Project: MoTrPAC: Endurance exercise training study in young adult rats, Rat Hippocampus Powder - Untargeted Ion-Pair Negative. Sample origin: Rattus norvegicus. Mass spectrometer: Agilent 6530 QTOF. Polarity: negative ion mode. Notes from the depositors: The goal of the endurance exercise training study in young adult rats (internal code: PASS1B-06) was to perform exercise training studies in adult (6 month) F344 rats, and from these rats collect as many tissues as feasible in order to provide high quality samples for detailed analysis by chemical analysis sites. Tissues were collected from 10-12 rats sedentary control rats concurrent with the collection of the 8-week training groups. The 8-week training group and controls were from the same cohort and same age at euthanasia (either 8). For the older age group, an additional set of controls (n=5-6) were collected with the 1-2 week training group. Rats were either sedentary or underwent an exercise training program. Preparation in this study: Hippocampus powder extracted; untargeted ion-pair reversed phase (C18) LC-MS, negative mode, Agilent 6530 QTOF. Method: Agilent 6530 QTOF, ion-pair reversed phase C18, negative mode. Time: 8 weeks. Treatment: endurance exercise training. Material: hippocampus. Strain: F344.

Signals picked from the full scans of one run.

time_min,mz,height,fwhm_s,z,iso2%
6.83,478.090,1.3e5,5,1,8
6.83,500.072,3.3e4,4,1,8
6.83,829.137,1.4e4,4,1,-
6.83,1001.150,1.1e4,4,1,-
6.83,823.121,1.0e4,4,1,15
6.83,979.166,6.9e3,7,-,-
6.83,566.106,6.4e3,10,1,-
6.83,927.114,6.1e3,4,-,-
6.83,598.048,5.7e3,4,-,-
6.83,1152.190,5.5e3,3,-,-
6.85,807.155,4.5e4,5,1,18
6.85,651.109,1.5e4,9,-,-
6.85,980.172,9.8e3,9,1,32
6.85,1136.222,9.5e3,4,1,31
6.85,657.124,9.5e3,10,1,20
6.85,404.052,6.2e3,10,-,-
6.85,1062.184,5.3e3,9,1,-
6.87,635.143,2.1e5,9,1,-
6.87,964.207,2.1e4,9,1,26
6.87,958.191,2.0e4,8,1,25
6.87,733.119,1.4e4,10,-,-
6.87,638.144,7.1e3,9,1,-
6.88,306.077,6.2e5,7,1,6
6.88,613.161,3.7e5,7,1,13
6.88,272.089,1.2e4,8,1,-
6.88,976.163,1.1e4,7,1,58
6.88,1073.786,6.4e3,5,2,-
6.90,942.225,8.8e3,7,1,23
6.90,498.103,6.2e3,5,-,-
6.92,637.143,2.9e4,9,-,-
6.92,669.080,1.0e4,9,1,-
6.93,473.102,1.2e4,6,1,15
6.93,1076.201,7.3e3,6,1,35
6.93,747.135,5.8e3,6,1,-
6.95,440.052,2.0e4,7,1,7
6.95,418.070,1.6e4,6,1,8
6.95,328.059,1.5e4,12,1,10
6.95,763.101,1.2e4,5,1,17
6.95,769.117,1.2e4,6,1,21
6.95,607.133,9.9e3,7,1,14
